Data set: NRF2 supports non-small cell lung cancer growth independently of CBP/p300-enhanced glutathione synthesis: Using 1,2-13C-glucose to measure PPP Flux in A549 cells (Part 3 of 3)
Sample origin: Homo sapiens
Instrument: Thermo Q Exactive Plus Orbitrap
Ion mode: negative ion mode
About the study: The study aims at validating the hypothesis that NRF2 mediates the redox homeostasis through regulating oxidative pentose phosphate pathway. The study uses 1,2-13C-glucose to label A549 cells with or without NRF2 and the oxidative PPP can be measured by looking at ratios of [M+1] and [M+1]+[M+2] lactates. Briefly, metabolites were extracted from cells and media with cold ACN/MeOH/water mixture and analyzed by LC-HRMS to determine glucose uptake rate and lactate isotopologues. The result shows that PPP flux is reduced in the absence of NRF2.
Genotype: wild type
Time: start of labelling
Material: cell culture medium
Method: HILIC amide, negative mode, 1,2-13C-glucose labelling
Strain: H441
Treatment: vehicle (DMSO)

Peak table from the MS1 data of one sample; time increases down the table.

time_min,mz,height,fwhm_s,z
1.19,370.916,8.4e4,3,-
1.19,146.024,7.6e4,7,-
1.20,133.991,3.4e5,2,-
1.20,249.103,3.2e5,2,-
1.20,201.113,1.3e5,2,-
1.20,113.034,6.1e4,9,-
1.20,379.252,5.9e4,5,-
1.20,117.927,4.9e5,20,-
1.20,190.883,1.2e5,16,-
1.20,272.883,1.2e5,3,-
1.20,95.980,9.6e4,9,-
1.20,301.051,6.9e4,3,-
1.21,185.117,3.4e5,5,-
1.21,195.905,1.6e5,3,-
1.21,112.954,1.5e5,3,-
1.21,127.050,1.3e5,6,-
1.21,285.207,8.2e4,6,-
1.21,585.328,8.1e4,2,-
1.21,349.251,1.1e6,3,1
1.21,249.970,7.5e5,140,-
1.21,95.951,1.6e5,3,-
1.21,90.018,7.2e4,8,-
1.21,337.236,6.8e4,6,-
1.21,270.207,2.2e5,2,-
1.21,94.994,1.9e5,3,-
1.21,314.930,6.0e4,3,-
1.22,83.024,4.7e5,7,-
1.22,305.082,1.8e5,6,-
1.22,71.013,1.7e5,9,-
1.22,354.086,1.2e5,3,-
1.22,215.165,1.1e5,2,-
1.22,251.059,9.5e4,7,-
1.22,94.029,9.0e4,4,-
1.22,241.030,7.9e4,2,-
1.22,208.072,6.3e4,3,-
1.22,425.948,5.7e4,3,-
1.23,265.075,8.8e5,23,1
1.23,267.090,7.2e5,33,1
1.23,154.993,2.2e5,6,-
1.23,116.933,2.0e5,44,-
1.23,422.919,1.5e5,2,1
1.23,147.011,1.3e5,6,-
1.23,358.151,1.1e5,1,-
1.23,125.899,8.2e4,6,-
1.23,306.085,7.2e4,5,-
1.23,351.112,6.2e4,2,-
1.23,167.107,6.2e4,2,-
1.23,238.050,6.1e4,2,-
1.23,88.003,6.0e4,16,-
1.23,217.119,3.1e5,2,-
1.23,136.990,3.1e5,2,-
1.23,295.155,2.4e5,2,-
1.23,255.121,2.3e5,1,-
1.23,258.096,1.1e5,1,-
1.23,197.118,9.7e4,5,-
1.23,227.128,7.3e4,10,-
1.23,241.106,7.3e4,1,-
1.23,149.060,7.2e4,2,-
1.23,112.945,6.9e4,3,-
1.23,152.985,6.9e4,2,-
1.23,192.077,6.5e4,2,-
1.23,143.034,6.1e4,6,-
1.23,440.929,6.1e4,2,-
1.23,228.160,6.0e4,1,-
1.23,365.210,5.7e4,1,-
1.24,362.952,1.3e6,2,1
1.24,231.135,1.1e6,2,1
1.24,115.075,1.1e6,1,1
1.24,416.939,7.5e5,2,1
1.24,215.014,4.6e5,6,-
1.24,171.113,4.0e5,2,-
1.24,211.097,2.8e5,2,-
1.24,380.962,2.3e5,2,1
1.24,367.960,1.8e5,2,-
1.24,168.102,1.3e5,1,-
1.24,371.328,1.3e5,1,-
1.24,223.097,1.2e5,1,-
1.24,392.229,1.2e5,2,-
1.24,225.113,1.1e5,2,-
1.24,261.109,1.1e5,1,-
1.24,199.097,9.7e4,2,-
1.24,304.964,8.9e4,1,-
1.24,287.223,8.8e4,1,-
1.24,200.998,8.7e4,8,-
1.24,138.018,7.7e4,7,-
1.24,87.019,7.2e4,8,-
1.24,169.873,7.1e4,7,-
1.24,377.200,6.0e4,1,-
1.24,211.133,5.9e4,6,-
1.24,103.039,5.8e4,16,-
1.24,356.972,1.1e6,1,1
1.24,333.207,5.9e5,2,1
1.24,303.984,2.0e5,2,-
1.24,101.034,1.8e5,2,-
1.24,304.982,1.4e5,2,-
1.24,187.133,1.3e5,2,-
1.24,195.102,1.2e5,2,-
1.24,127.075,1.2e5,8,-
1.24,183.102,1.0e5,3,-
1.24,444.406,1.0e5,1,-
1.24,228.966,9.4e4,1,-
1.24,185.081,9.1e4,9,-
1.24,360.312,8.8e4,1,-
1.24,92.024,8.5e4,11,-
1.24,340.941,8.5e4,1,-
1.24,135.044,8.1e4,4,-
1.24,256.192,8.0e4,1,-
1.24,284.974,7.0e4,1,-
1.24,198.113,6.6e4,2,-
1.24,181.086,6.5e4,2,-
1.24,309.171,6.4e4,3,-
1.24,227.092,5.9e4,3,-
1.24,101.059,8.8e5,6,-
1.24,169.876,2.6e5,11,-
1.24,303.013,2.1e5,6,-
1.24,305.171,1.7e5,2,-
1.24,159.102,1.4e5,3,-
1.24,278.153,1.1e5,1,-
1.24,201.149,1.0e5,3,-
1.24,187.097,8.7e4,9,-
1.24,113.023,8.7e4,4,-
1.24,172.141,7.7e4,14,-
1.24,549.103,6.2e4,2,-
1.24,185.045,6.1e4,5,-
1.25,330.032,5.6e5,10,-
1.25,115.002,5.5e5,6,-
1.25,249.025,2.4e5,6,-
1.25,425.123,1.5e5,4,-
1.25,85.003,1.2e5,14,-
1.25,187.060,1.2e5,2,-
1.25,305.010,9.9e4,3,-
1.25,82.028,1.8e5,28,-
1.25,220.995,1.0e5,6,-
1.25,188.971,9.6e4,10,-
1.25,128.034,7.4e4,10,-
1.25,119.024,6.8e4,3,-
1.25,274.048,6.5e4,1,-
1.25,125.060,5.9e4,3,-
1.26,91.029,7.1e5,34,-
1.26,201.025,2.4e5,7,-
1.26,95.024,1.4e5,19,-
1.26,135.044,7.7e4,2,-
1.26,155.873,6.0e4,7,-
1.27,232.979,1.6e5,8,-
1.27,172.957,9.7e5,8,-
1.27,129.018,6.9e5,3,-
1.27,85.028,1.8e5,5,-
1.27,137.034,8.7e4,3,-
1.27,298.060,8.3e4,3,-
1.27,128.003,5.7e4,2,-
1.28,96.968,7.0e4,8,-
1.28,288.909,6.5e4,27,-
1.28,135.970,8.7e5,2,-
1.28,196.994,2.4e5,27,-
1.28,173.957,9.9e4,8,-
1.28,174.954,7.4e4,5,-
1.29,62.984,6.9e4,4,-
1.29,369.097,5.9e4,14,-
1.29,115.075,6.1e5,1,-
1.29,313.931,2.7e5,47,-
1.29,299.006,8.5e4,9,-
1.30,130.991,6.6e5,3,-
1.30,154.946,1.4e5,24,-
1.30,153.029,1.2e5,14,-
1.30,327.086,9.3e4,10,-
1.30,128.009,6.6e4,9,-
1.31,116.971,1.2e5,10,-
1.31,112.014,1.0e5,8,-
1.32,398.123,9.1e4,11,-
1.32,250.981,7.5e4,8,-
1.32,117.054,7.1e4,3,-
1.32,292.946,7.0e4,13,-
1.32,213.055,1.5e5,11,-
1.32,157.050,1.4e5,6,-
1.32,314.929,8.1e4,7,-
1.32,174.991,7.0e4,3,-
1.33,121.028,1.2e6,4,-
1.33,130.991,7.7e5,2,-
1.33,118.029,1.9e5,22,-
1.33,91.029,7.7e5,7,-
1.33,145.049,1.4e5,6,-
1.33,114.018,8.3e4,12,-
1.33,166.983,6.7e4,9,-
1.34,78.918,7.2e5,3,-
1.34,140.985,3.1e5,64,-
1.34,213.825,1.9e5,7,-
1.34,99.005,6.6e4,24,-
1.34,249.100,4.8e5,9,-
1.34,143.990,1.4e5,22,-
1.34,215.824,1.4e5,6,-
1.34,268.740,6.7e4,6,-
1.35,165.893,2.2e5,5,-
1.35,163.895,1.9e5,5,-
1.35,254.882,1.8e5,4,-
1.35,180.037,6.4e4,6,-
1.35,248.948,9.3e4,6,-
1.36,80.915,7.0e5,5,-
1.36,178.814,7.1e4,5,-
1.36,252.883,1.6e5,5,-
1.36,211.826,1.6e5,6,-
